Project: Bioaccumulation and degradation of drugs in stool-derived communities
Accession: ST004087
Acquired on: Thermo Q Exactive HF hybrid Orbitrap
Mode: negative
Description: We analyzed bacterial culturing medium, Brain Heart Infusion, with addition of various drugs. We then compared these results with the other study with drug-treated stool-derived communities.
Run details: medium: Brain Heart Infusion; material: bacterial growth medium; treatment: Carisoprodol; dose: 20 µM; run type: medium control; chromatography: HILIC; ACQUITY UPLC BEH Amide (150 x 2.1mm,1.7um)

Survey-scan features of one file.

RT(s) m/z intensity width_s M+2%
175 257.126 4.7e5 3 -
175 373.066 4.4e5 2 -
175 488.878 4.2e5 2 -
175 236.023 3.1e5 2 -
175 178.884 3.1e5 2 -
175 370.150 2.9e5 2 -
175 310.152 2.7e5 2 -
175 443.192 2.1e5 2 -
175 412.883 2.0e5 2 -
175 204.015 2.0e5 2 -
175 259.034 1.6e5 2 -
175 400.232 1.5e5 4 -
175 322.045 1.5e6 3 -
175 483.294 1.1e6 2 -
175 202.083 9.2e5 3 -
175 342.144 8.6e5 2 -
175 443.632 8.1e5 2 -
175 117.018 5.0e5 27 -
175 420.022 5.0e5 2 -
175 294.928 4.8e5 2 -
175 257.115 4.7e5 2 -
175 210.962 4.6e5 3 -
175 301.188 4.5e5 5 -
175 581.272 4.4e5 2 -
175 331.055 4.0e5 2 -
175 264.147 3.9e5 2 -
175 559.237 3.8e5 2 -
175 197.894 3.7e5 2 -
175 216.928 3.5e5 2 -
175 543.690 3.5e5 4 -
175 178.940 3.4e5 2 -
175 401.108 3.3e5 2 -
175 355.103 2.8e5 2 -
175 376.136 2.8e5 2 -
175 187.108 2.0e5 6 -
175 277.033 1.8e5 3 -
175 97.238 1.7e5 2 -
175 96.701 1.4e5 2 -
175 306.131 1.4e5 4 -
175 303.131 8.4e5 3 -
175 164.956 3.8e5 3 -
175 272.089 3.3e5 2 -
175 238.002 3.3e5 2 -
175 401.216 3.0e5 3 -
175 412.113 2.9e5 3 -
175 485.202 2.6e5 3 -
175 358.066 2.2e5 2 -
175 471.186 1.6e5 3 -
176 467.035 7.0e5 1 -
176 460.028 5.7e5 2 -
176 318.131 3.6e5 3 -
176 199.001 2.7e5 2 -
176 132.059 2.2e5 3 -
176 364.065 2.0e5 3 -
176 274.105 1.0e6 3 -
176 369.058 8.5e5 1 -
176 383.059 8.2e5 2 -
176 300.049 4.9e5 2 -
176 433.158 4.5e5 3 -
176 423.163 4.1e5 4 -
176 297.083 3.1e5 2 -
176 330.071 2.9e5 3 -
176 248.078 1.8e5 5 -
176 270.157 1.7e5 3 -
176 75.008 1.5e5 20 -
176 332.110 1.4e5 5 -
177 445.193 1.3e6 2 -
177 268.055 5.7e5 1 -
177 673.270 5.2e5 4 -
177 543.170 4.8e5 2 -
177 328.174 4.6e5 2 -
177 293.099 3.2e5 3 -
177 404.131 2.8e5 2 -
177 251.115 2.6e5 3 -
177 717.283 1.4e5 2 -
177 188.067 1.5e6 2 -
177 309.132 1.5e6 2 -
177 308.099 1.5e6 3 -
177 156.077 1.3e6 2 -
177 246.073 1.2e6 2 -
177 259.105 1.2e6 2 -
177 266.088 1.0e6 3 -
177 180.148 7.8e5 2 -
177 444.247 7.0e5 3 -
177 567.334 6.8e5 2 -
177 195.051 6.8e5 3 -
177 619.306 6.5e5 2 -
177 155.059 6.1e5 3 -
177 93.045 5.9e5 2 -
177 236.078 4.9e5 3 -
177 521.328 4.7e5 2 -
177 420.174 4.6e5 2 -
177 250.093 3.6e5 4 -
177 61.987 3.6e5 6 -
177 317.110 3.5e5 5 -
177 673.318 3.5e5 3 -
177 110.072 3.5e5 3 -
177 262.105 3.3e5 4 -
177 307.115 2.8e5 3 -
177 402.236 2.7e5 3 -
